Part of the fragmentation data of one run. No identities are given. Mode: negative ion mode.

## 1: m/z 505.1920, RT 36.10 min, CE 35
(174.9616, 3533)
(190.9863, 2141)
(325.2506, 4180)
(331.2967, 4390)
(427.3856, 2140)
(447.2397, 8237)
(460.3214, 10000)
(461.2266, 5303)
(488.4660, 2327)
(489.3218, 6689)

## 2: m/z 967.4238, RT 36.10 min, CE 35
(483.2866, 10000)
(484.4547, 7192)
(544.2728, 1047)
(640.3332, 1237)
(642.0151, 2883)
(790.9698, 1456)
(845.1752, 1653)
(924.0554, 2021)
(937.4637, 780)
(950.3991, 3044)

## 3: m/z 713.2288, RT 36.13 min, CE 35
(327.0501, 2205)
(386.9333, 10000)
(403.3541, 842)
(533.2947, 2063)
(536.2888, 3455)
(548.6863, 2703)
(574.8126, 1703)
(592.9142, 1084)
(625.3942, 4155)
(665.6135, 1736)

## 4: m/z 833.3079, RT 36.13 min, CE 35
(361.0535, 483)
(483.4194, 822)
(484.4703, 861)
(505.2770, 2773)
(506.2444, 3928)
(507.2265, 10000)
(525.1725, 1010)
(657.3354, 586)
(669.4068, 6133)
(814.4020, 809)

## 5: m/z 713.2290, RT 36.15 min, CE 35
(227.1916, 2825)
(344.0607, 7158)
(387.2920, 10000)
(411.0820, 2886)
(420.7913, 4438)
(536.2095, 5679)
(537.1998, 6445)
(549.1863, 6968)
(668.7198, 4092)
(695.5312, 6343)

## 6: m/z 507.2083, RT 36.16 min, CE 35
(173.0414, 1913)
(174.7911, 2500)
(325.0546, 8750)
(389.3802, 4028)
(445.1179, 2134)
(447.2804, 9302)
(460.4065, 4912)
(461.3377, 9204)
(471.2659, 2129)
(489.3175, 10000)

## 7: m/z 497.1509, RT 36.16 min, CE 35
(335.1619, 886)
(453.2279, 10000)
(479.3453, 294)

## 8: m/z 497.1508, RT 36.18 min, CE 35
(335.1869, 837)
(453.2578, 10000)
(479.3005, 208)

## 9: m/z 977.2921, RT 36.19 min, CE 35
(462.0298, 3652)
(482.9545, 3926)
(483.5897, 3313)
(489.3049, 2549)
(580.3076, 4197)
(660.3089, 2708)
(816.5693, 3835)
(934.1485, 4475)
(956.9353, 10000)
(961.4435, 2773)

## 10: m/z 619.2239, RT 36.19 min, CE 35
(394.2596, 8687)
(408.0569, 5137)
(424.3297, 6919)
(429.2753, 4644)
(443.4187, 4492)
(457.2159, 6021)
(499.3597, 3850)
(529.1199, 10000)
(533.4487, 6343)
(588.9479, 4441)

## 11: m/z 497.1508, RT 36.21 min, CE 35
(173.1262, 212)
(335.1172, 844)
(453.2451, 10000)

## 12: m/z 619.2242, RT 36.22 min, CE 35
(293.2863, 6982)
(457.1054, 10000)
(469.4536, 4202)
(485.2655, 4363)
(513.0380, 6416)
(560.3454, 3008)
(565.5551, 6816)
(572.7672, 2739)
(575.3812, 3799)
(601.5460, 5708)

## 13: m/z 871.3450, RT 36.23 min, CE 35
(483.4314, 3086)
(505.3339, 2206)
(507.3114, 10000)
(527.3072, 1722)
(543.4944, 3220)
(545.0410, 1614)
(738.5213, 2059)
(826.3538, 1382)
(827.0266, 1862)
(853.4263, 2242)

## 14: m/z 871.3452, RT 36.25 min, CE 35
(483.3002, 10000)
(505.3047, 1433)
(507.3044, 7695)
(543.2329, 1057)
(544.3705, 2595)
(545.2924, 2141)
(596.2779, 942)
(679.4728, 909)
(827.2416, 2014)
(853.3427, 1442)

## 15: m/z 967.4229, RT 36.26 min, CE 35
(483.1052, 10000)
(484.5145, 5537)
(552.2406, 3042)
(641.3049, 2012)
(642.3250, 1434)
(836.5884, 3176)
(851.6998, 3188)
(881.5546, 1705)
(924.5507, 2281)
(950.0316, 2181)

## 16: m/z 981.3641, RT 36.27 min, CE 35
(452.8538, 3879)
(453.4542, 4771)
(483.2559, 9888)
(484.4956, 3103)
(497.0693, 10000)
(536.2437, 3130)
(537.4924, 2247)
(804.3052, 3208)
(936.7673, 6685)
(947.5807, 2512)

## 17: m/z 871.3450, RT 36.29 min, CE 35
(482.6705, 2725)
(483.3322, 10000)
(507.4486, 2003)
(544.4163, 971)
(545.2355, 1203)
(596.1198, 645)
(738.4073, 1075)
(826.3428, 865)
(827.2924, 616)
(853.1336, 1251)

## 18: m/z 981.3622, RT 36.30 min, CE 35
(453.2055, 5288)
(483.3386, 10000)
(496.5745, 2025)
(497.4597, 2341)
(505.5066, 1036)
(883.1355, 1393)
(935.5903, 2632)
(936.4042, 4148)
(939.3701, 2456)
(963.3362, 5034)

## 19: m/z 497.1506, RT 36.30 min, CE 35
(173.0300, 3650)
(174.1286, 463)
(215.1401, 226)
(244.9849, 480)
(275.1449, 2000)
(276.0402, 510)
(335.1259, 10000)
(336.2267, 1901)
(453.2913, 3015)
(454.2599, 4375)

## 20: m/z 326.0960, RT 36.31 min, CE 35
(119.0386, 645)
(120.0387, 481)
(163.0355, 8423)
(164.0130, 10000)

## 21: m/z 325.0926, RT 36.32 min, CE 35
(118.9557, 696)
(162.9666, 10000)

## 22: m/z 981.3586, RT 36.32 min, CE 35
(453.4882, 2194)
(483.3560, 10000)
(496.2106, 1506)
(536.0903, 2462)
(647.9107, 2148)
(805.0945, 2068)
(895.2758, 1412)
(936.6418, 6372)
(937.6158, 1844)
(962.3486, 1676)

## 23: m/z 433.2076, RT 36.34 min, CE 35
(178.9993, 710)
(387.2137, 10000)

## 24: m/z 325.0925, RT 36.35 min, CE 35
(119.0578, 792)
(162.9529, 10000)

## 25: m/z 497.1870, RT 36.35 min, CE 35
(173.0885, 1151)
(245.0386, 309)
(275.0739, 826)
(335.1424, 3369)
(453.2389, 10000)

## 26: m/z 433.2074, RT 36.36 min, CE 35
(178.9879, 1449)
(387.1692, 10000)
(389.2805, 392)
(415.3324, 333)

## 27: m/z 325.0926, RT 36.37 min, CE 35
(119.0712, 624)
(162.9765, 10000)

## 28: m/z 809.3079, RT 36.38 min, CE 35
(315.1095, 1110)
(325.0974, 1226)
(483.4292, 2651)
(580.5005, 1863)
(676.5853, 2201)
(677.5667, 4204)
(694.5013, 7012)
(765.3592, 2455)
(791.4196, 10000)
(792.4689, 1871)

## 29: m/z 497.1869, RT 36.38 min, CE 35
(173.0461, 1260)
(244.9936, 267)
(275.1086, 982)
(335.1869, 3801)
(453.2596, 10000)

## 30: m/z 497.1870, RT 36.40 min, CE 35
(173.1218, 1566)
(245.0872, 293)
(275.1693, 1169)
(335.2180, 4211)
(453.3329, 10000)

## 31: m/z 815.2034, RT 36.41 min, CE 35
(284.0949, 2216)
(285.0733, 2258)
(299.0948, 2416)
(327.1467, 1401)
(339.1493, 415)
(357.1693, 455)
(591.3438, 475)
(609.2119, 10000)
(623.2523, 514)
(689.1776, 558)

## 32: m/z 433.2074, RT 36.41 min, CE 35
(178.8777, 544)
(387.1358, 10000)
(389.1507, 205)
(414.2472, 270)

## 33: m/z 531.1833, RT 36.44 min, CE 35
(164.9980, 3545)
(287.0449, 2043)
(327.2660, 6646)
(369.1337, 10000)
(387.9597, 1152)
(445.2720, 1737)
(473.2139, 3694)
(485.2656, 1720)
(487.0577, 1229)
(495.2324, 1315)

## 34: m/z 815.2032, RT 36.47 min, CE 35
(284.0778, 1782)
(285.0353, 2666)
(299.0824, 2125)
(309.1547, 359)
(327.1691, 1299)
(339.1775, 408)
(357.2097, 601)
(591.2343, 359)
(609.2382, 10000)
(689.2441, 381)

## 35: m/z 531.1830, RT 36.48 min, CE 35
(327.2275, 10000)
(369.1213, 8379)
(387.2765, 2319)
(445.3604, 4690)
(468.1148, 3040)
(471.1246, 1846)
(473.0972, 3604)
(484.9697, 2209)
(487.2490, 2927)
(513.3499, 2307)

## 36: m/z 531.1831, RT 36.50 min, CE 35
(165.1076, 1164)
(327.3010, 1281)
(369.1985, 3152)
(413.3086, 2043)
(431.2033, 1181)
(441.1404, 1163)
(445.1920, 2466)
(473.0876, 3689)
(487.1659, 10000)
(513.3412, 1761)

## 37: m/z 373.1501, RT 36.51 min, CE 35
(160.9698, 483)
(163.8324, 206)
(211.1182, 1199)
(243.1237, 573)
(253.1278, 416)
(285.2603, 967)
(297.2980, 353)
(327.1232, 10000)
(328.1279, 362)
(354.2714, 1248)

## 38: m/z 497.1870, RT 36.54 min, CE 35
(173.0245, 3723)
(174.0380, 619)
(215.1226, 258)
(244.9295, 710)
(275.0734, 2405)
(276.1921, 689)
(335.1315, 10000)
(336.1393, 2732)
(454.2684, 464)

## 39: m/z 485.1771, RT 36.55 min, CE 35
(161.1008, 3552)
(175.1137, 1051)
(189.0381, 8525)
(190.1315, 869)
(203.0319, 3447)
(221.1007, 1135)
(305.1382, 10000)
(306.2345, 1857)
(323.1935, 1990)
(467.2224, 3127)

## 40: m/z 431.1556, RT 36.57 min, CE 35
(136.9570, 10000)
(163.0621, 1439)
(221.1765, 1017)
(269.1818, 1846)
(295.3514, 1351)
(315.2170, 2737)
(322.1759, 993)
(351.1871, 1132)
(387.2085, 5410)
(413.1475, 1836)

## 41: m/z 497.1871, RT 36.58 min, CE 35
(173.0552, 3228)
(174.0616, 447)
(197.1712, 228)
(244.9434, 754)
(275.1039, 2346)
(276.0615, 535)
(335.1214, 10000)
(336.1360, 2220)
(454.3486, 282)

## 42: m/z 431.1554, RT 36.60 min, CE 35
(136.9369, 10000)
(148.8734, 1831)
(178.9703, 2468)
(268.9784, 1918)
(297.0636, 3933)
(299.1660, 2974)
(311.0314, 2135)
(387.1849, 9824)
(412.4649, 3225)
(413.2250, 3867)

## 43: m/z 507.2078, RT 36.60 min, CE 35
(156.8479, 798)
(175.0038, 790)
(331.2238, 873)
(332.2043, 529)
(447.3318, 1573)
(448.3975, 613)
(461.2746, 10000)
(462.3376, 9492)
(489.3420, 3506)
(490.2348, 802)

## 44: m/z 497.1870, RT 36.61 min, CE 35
(173.0488, 3542)
(174.1463, 409)
(244.9793, 660)
(275.0502, 2222)
(276.2026, 331)
(335.1456, 10000)
(336.1208, 1354)
(453.2404, 421)
(479.2805, 230)

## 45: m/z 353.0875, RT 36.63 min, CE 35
(179.0966, 474)
(191.0137, 10000)

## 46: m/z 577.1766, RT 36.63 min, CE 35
(397.4639, 4587)
(401.4512, 3562)
(415.1470, 4404)
(431.2523, 2690)
(491.4324, 2505)
(516.0142, 3501)
(530.9811, 6011)
(533.2103, 10000)
(541.3439, 3203)
(559.4053, 3279)

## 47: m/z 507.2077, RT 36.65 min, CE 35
(161.0949, 243)
(331.1016, 254)
(389.1354, 334)
(445.4171, 235)
(447.3506, 674)
(448.0846, 248)
(461.3152, 2112)
(462.2975, 10000)
(489.3211, 756)

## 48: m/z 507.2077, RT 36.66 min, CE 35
(461.2442, 10000)

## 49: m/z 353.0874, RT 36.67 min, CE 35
(179.0765, 365)
(191.0171, 10000)

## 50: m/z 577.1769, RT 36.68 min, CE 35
(259.1094, 3469)
(445.3319, 5557)
(457.1764, 3977)
(460.3485, 3306)
(461.3995, 5093)
(496.5754, 3325)
(531.2115, 10000)
(532.3895, 5474)
(533.3692, 7803)
(559.4064, 5938)

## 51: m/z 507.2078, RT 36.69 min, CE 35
(461.3495, 10000)

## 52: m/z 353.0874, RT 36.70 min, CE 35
(179.0082, 469)
(191.0609, 10000)

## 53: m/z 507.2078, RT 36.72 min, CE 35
(461.2410, 10000)

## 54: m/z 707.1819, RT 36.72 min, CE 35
(199.0678, 1497)
(353.1772, 8237)
(392.2854, 1373)
(525.6910, 1753)
(617.2440, 3018)
(639.1817, 10000)
(647.4374, 2175)
(663.3290, 1316)
(671.2004, 1927)
(689.3040, 3750)

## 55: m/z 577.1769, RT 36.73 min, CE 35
(371.2995, 5684)
(445.1741, 4146)
(447.0487, 5171)
(456.2787, 5405)
(457.2233, 5889)
(481.3369, 5376)
(514.3614, 4104)
(531.3168, 4849)
(533.6057, 3696)
(559.3474, 10000)

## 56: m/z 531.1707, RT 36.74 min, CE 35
(413.2198, 991)
(431.2197, 1499)
(473.1876, 1020)
(487.2519, 10000)
(513.1203, 1838)

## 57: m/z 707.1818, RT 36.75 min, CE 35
(353.0765, 10000)
(420.1859, 887)
(485.3233, 568)
(503.2123, 1274)
(543.3577, 697)
(617.3721, 1163)
(639.1683, 1891)
(645.8159, 675)
(665.3973, 549)
(689.5444, 4771)

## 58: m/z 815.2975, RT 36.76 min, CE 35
(283.9823, 938)
(285.1331, 1410)
(299.0549, 1421)
(327.2516, 961)
(353.1785, 2886)
(609.2936, 10000)
(610.2454, 2181)
(611.1891, 1119)
(623.2484, 1209)
(797.4280, 1583)

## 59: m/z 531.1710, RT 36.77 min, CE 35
(413.2464, 948)
(431.1810, 1238)
(473.1334, 1130)
(487.1053, 10000)
(513.0978, 1320)

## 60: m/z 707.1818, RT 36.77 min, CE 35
(353.1611, 8813)
(354.1610, 10000)
(363.2169, 1580)
(503.2480, 2251)
(524.4224, 1677)
(531.4566, 2216)
(647.4797, 4097)
(664.2875, 1780)
(689.4342, 5566)
(690.4835, 2234)

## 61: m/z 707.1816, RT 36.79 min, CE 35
(353.1487, 10000)
(448.1295, 1016)
(503.3077, 1703)
(543.3342, 993)
(639.3974, 752)
(647.5894, 2646)
(663.2029, 1476)
(665.2168, 950)
(671.4599, 1284)
(689.3682, 5264)

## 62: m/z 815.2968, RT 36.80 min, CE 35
(284.0080, 1638)
(285.1745, 3433)
(298.9778, 1538)
(353.1535, 6606)
(609.3146, 10000)
(610.2943, 3516)
(611.4000, 828)
(770.3929, 839)
(771.3649, 2095)
(797.3436, 1010)

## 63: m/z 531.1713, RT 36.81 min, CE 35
(413.2630, 888)
(431.2184, 571)
(445.3773, 216)
(473.2743, 294)
(487.1312, 10000)
(513.2139, 1135)

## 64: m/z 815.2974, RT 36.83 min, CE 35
(283.9852, 1938)
(285.1788, 2140)
(299.0181, 2080)
(353.2052, 6094)
(515.2556, 1154)
(609.3237, 10000)
(611.2491, 859)
(770.4155, 1777)
(771.3674, 943)
(796.4083, 1093)

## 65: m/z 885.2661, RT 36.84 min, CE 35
(353.1414, 10000)
(531.0066, 369)
(838.1248, 692)
(839.2376, 508)
(840.5312, 202)
(866.5387, 365)
(867.6826, 320)

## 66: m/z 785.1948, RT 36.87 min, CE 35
(266.7443, 596)
(284.1525, 1930)
(285.0796, 2998)
(299.2032, 2177)
(327.1266, 1472)
(339.1264, 547)
(357.1727, 476)
(591.2104, 749)
(609.2338, 10000)
(767.2604, 541)

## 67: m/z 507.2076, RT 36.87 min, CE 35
(461.2520, 845)
(462.3641, 10000)
(464.2248, 363)
(490.4055, 278)

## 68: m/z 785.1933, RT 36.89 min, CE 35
(283.9412, 2507)
(285.1244, 2920)
(299.1583, 1874)
(309.2259, 327)
(327.1721, 1355)
(339.0666, 338)
(357.1378, 345)
(591.2693, 616)
(609.2366, 10000)
(659.2625, 341)

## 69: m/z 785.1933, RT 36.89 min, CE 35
(284.0857, 2408)
(285.0712, 3496)
(299.1093, 2277)
(309.0851, 477)
(327.1057, 1667)
(357.1808, 471)
(591.2744, 609)
(609.2453, 10000)
(610.2949, 2749)
(659.2084, 797)

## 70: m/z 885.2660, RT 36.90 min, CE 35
(353.2009, 10000)
(662.1655, 237)
(786.4328, 292)
(838.0237, 1526)
(839.0414, 1649)
(867.4769, 441)

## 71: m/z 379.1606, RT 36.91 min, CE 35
(111.1083, 995)
(127.0686, 9170)
(152.9446, 472)
(171.0152, 3430)
(207.0417, 679)
(247.1484, 992)
(297.1250, 1743)
(333.0198, 428)
(360.7051, 771)
(361.3284, 10000)

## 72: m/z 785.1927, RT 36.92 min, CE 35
(267.1687, 585)
(284.0820, 2759)
(285.0790, 2644)
(299.1745, 2236)
(327.1885, 1442)
(339.1765, 565)
(357.1280, 454)
(591.2985, 938)
(609.3403, 10000)
(659.2729, 602)

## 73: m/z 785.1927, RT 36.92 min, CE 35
(284.0820, 2625)
(285.0753, 4753)
(286.1398, 927)
(299.1351, 2690)
(300.1425, 957)
(327.0446, 2235)
(339.1652, 579)
(609.2392, 10000)
(610.3526, 5605)
(659.2740, 587)

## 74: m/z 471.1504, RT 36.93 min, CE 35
(176.9331, 229)
(244.1519, 246)
(252.8727, 269)
(263.2072, 10000)
(308.2004, 300)
(389.1481, 310)
(416.9229, 306)
(425.0079, 1138)
(452.8414, 295)
(453.8431, 247)

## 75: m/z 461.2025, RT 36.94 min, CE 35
(130.8906, 253)
(148.9886, 845)
(161.0570, 262)
(191.0463, 1154)
(233.1105, 2360)
(263.1682, 490)
(293.1683, 10000)
(299.1416, 301)
(301.1689, 202)
(443.2763, 1235)

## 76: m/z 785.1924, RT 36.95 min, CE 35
(284.0906, 2300)
(285.0485, 4575)
(286.1398, 892)
(299.0485, 2673)
(300.1789, 660)
(327.1315, 1560)
(339.0232, 675)
(591.3607, 873)
(609.2214, 10000)
(610.2923, 5059)

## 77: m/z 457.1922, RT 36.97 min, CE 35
(160.9760, 1819)
(163.0919, 9722)
(326.2155, 2223)
(337.3156, 2004)
(353.2989, 3513)
(366.0269, 901)
(369.3064, 2260)
(385.3314, 1537)
(411.1927, 10000)
(425.3862, 2598)

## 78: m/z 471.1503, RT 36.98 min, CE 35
(263.0966, 10000)
(424.8352, 1262)

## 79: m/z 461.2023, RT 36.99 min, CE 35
(148.9075, 615)
(160.9457, 287)
(191.1215, 642)
(215.1532, 205)
(233.0853, 3267)
(263.2018, 884)
(293.1517, 10000)
(367.2388, 354)
(443.2536, 1047)
(446.3694, 241)

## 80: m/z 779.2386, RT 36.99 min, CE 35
(353.1823, 10000)
(376.2389, 336)
(391.1898, 619)
(493.2006, 333)
(587.3597, 2494)
(733.1686, 337)
(734.4005, 780)
(735.2681, 1976)
(760.2918, 314)
(761.3060, 722)

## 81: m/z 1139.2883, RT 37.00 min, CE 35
(651.1024, 3235)
(784.2322, 2456)
(816.0188, 7344)
(842.2526, 3259)
(1061.4922, 10000)
(1071.7555, 5732)
(1078.4452, 3564)
(1096.8977, 8823)
(1120.3890, 4773)

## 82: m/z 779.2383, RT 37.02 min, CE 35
(353.1434, 10000)
(376.9435, 546)
(390.9772, 855)
(485.1119, 549)
(587.2692, 4053)
(599.2711, 1299)
(617.0799, 1315)
(693.3071, 555)
(735.1292, 3906)
(761.4028, 640)

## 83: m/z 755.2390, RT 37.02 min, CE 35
(284.0651, 1451)
(285.0297, 2727)
(299.1044, 1050)
(327.0389, 1293)
(339.2065, 435)
(353.1783, 1339)
(591.1544, 340)
(609.2834, 10000)
(629.2233, 350)
(711.4437, 435)

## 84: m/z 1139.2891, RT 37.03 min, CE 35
(618.4376, 781)
(646.4221, 931)
(773.5895, 6807)
(842.8510, 2563)
(1095.4761, 3115)
(1096.5367, 10000)
(1115.0944, 5508)
(1118.8169, 605)

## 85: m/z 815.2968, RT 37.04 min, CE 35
(283.9867, 4197)
(285.2065, 6421)
(353.1173, 5151)
(474.4435, 4753)
(609.1110, 10000)
(610.1462, 3936)
(772.3047, 9644)
(794.0578, 3914)
(797.3537, 5273)
(798.5055, 4302)

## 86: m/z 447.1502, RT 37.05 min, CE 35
(401.2134, 10000)

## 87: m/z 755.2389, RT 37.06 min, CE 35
(284.0775, 1619)
(285.0497, 3020)
(299.1122, 971)
(327.2008, 1066)
(339.2380, 313)
(353.1354, 1522)
(357.1721, 400)
(591.2979, 454)
(609.2170, 10000)
(629.2277, 467)

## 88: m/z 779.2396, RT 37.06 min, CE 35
(353.1673, 10000)
(391.0891, 1070)
(587.2815, 7524)
(599.2852, 1334)
(605.3087, 544)
(617.2335, 1493)
(704.6673, 592)
(735.3044, 1136)
(760.8918, 1359)
(761.7333, 467)

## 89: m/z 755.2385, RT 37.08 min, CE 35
(267.1079, 414)
(283.0104, 356)
(284.0697, 1820)
(285.1006, 2249)
(299.1065, 1075)
(327.0626, 1260)
(353.2175, 1506)
(357.1808, 353)
(591.3002, 405)
(609.2134, 10000)

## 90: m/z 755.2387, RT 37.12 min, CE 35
(284.0436, 2537)
(285.0828, 3459)
(286.1712, 1163)
(299.0862, 1307)
(300.1472, 918)
(327.1661, 1002)
(328.2215, 632)
(609.2520, 5435)
(610.2095, 10000)
(630.3009, 970)

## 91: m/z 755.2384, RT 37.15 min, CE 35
(283.9188, 1796)
(285.0614, 3416)
(286.1514, 1271)
(299.2352, 1138)
(327.1184, 886)
(328.2267, 701)
(592.3154, 442)
(609.2099, 3481)
(610.2195, 10000)
(738.3073, 486)

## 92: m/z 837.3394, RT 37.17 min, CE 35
(390.9806, 4160)
(482.3430, 2318)
(483.3825, 10000)
(520.4417, 2306)
(586.3254, 2430)
(660.5187, 3025)
(793.4246, 4221)
(804.1684, 2115)
(818.5447, 3716)
(819.3469, 3538)

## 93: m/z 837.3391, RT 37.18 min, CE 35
(363.1012, 3940)
(391.3756, 4673)
(401.2352, 7563)
(483.2024, 10000)
(661.4777, 4319)
(792.2744, 5776)
(794.2407, 4104)
(805.4249, 4326)
(807.6573, 5068)
(818.7740, 4939)

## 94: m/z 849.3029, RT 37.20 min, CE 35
(387.0844, 1394)
(495.3055, 3252)
(540.2839, 1833)
(669.1570, 1632)
(717.1714, 2052)
(759.1168, 1399)
(805.4276, 2179)
(828.5033, 10000)
(829.5103, 7925)
(831.2850, 2654)

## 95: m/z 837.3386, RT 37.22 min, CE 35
(391.1038, 5273)
(402.1577, 5635)
(482.1558, 3911)
(675.4241, 4172)
(704.0845, 7666)
(705.4797, 5322)
(792.2196, 4121)
(793.1309, 10000)
(818.3400, 5645)
(819.5748, 5537)

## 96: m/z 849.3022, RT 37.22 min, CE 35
(401.4575, 981)
(403.0536, 1176)
(433.3523, 1161)
(447.2348, 1642)
(525.2341, 1015)
(717.4415, 3655)
(804.3759, 2214)
(828.5844, 8584)
(829.3895, 10000)
(831.4826, 2214)

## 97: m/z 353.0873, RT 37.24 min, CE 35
(179.1298, 364)
(191.0042, 10000)

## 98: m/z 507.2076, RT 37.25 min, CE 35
(461.2644, 10000)

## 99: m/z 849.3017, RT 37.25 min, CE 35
(364.2754, 1559)
(467.0339, 1174)
(623.5462, 1095)
(709.6002, 1160)
(731.4025, 2335)
(802.8486, 1274)
(805.2448, 1479)
(827.4095, 1851)
(828.5069, 10000)
(829.4934, 8687)

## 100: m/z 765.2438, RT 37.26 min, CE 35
(363.1516, 10000)
(445.0974, 851)
(571.5521, 1394)
(647.4520, 1987)
(678.5874, 945)
(683.3720, 961)
(705.4584, 2029)
(720.8373, 1581)
(721.4741, 1538)
(747.1807, 2446)

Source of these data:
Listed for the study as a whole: Petroselinum crispum, blank sample
Instrument: LTQ-FT (Thermo Fisher Scientific)
This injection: organism: Petroselinum crispum; cultivar: Paramount; tissue: shoot; treatment: cultivation shelf grown, 34S labeled
Title: LC-MS analysis of parsley
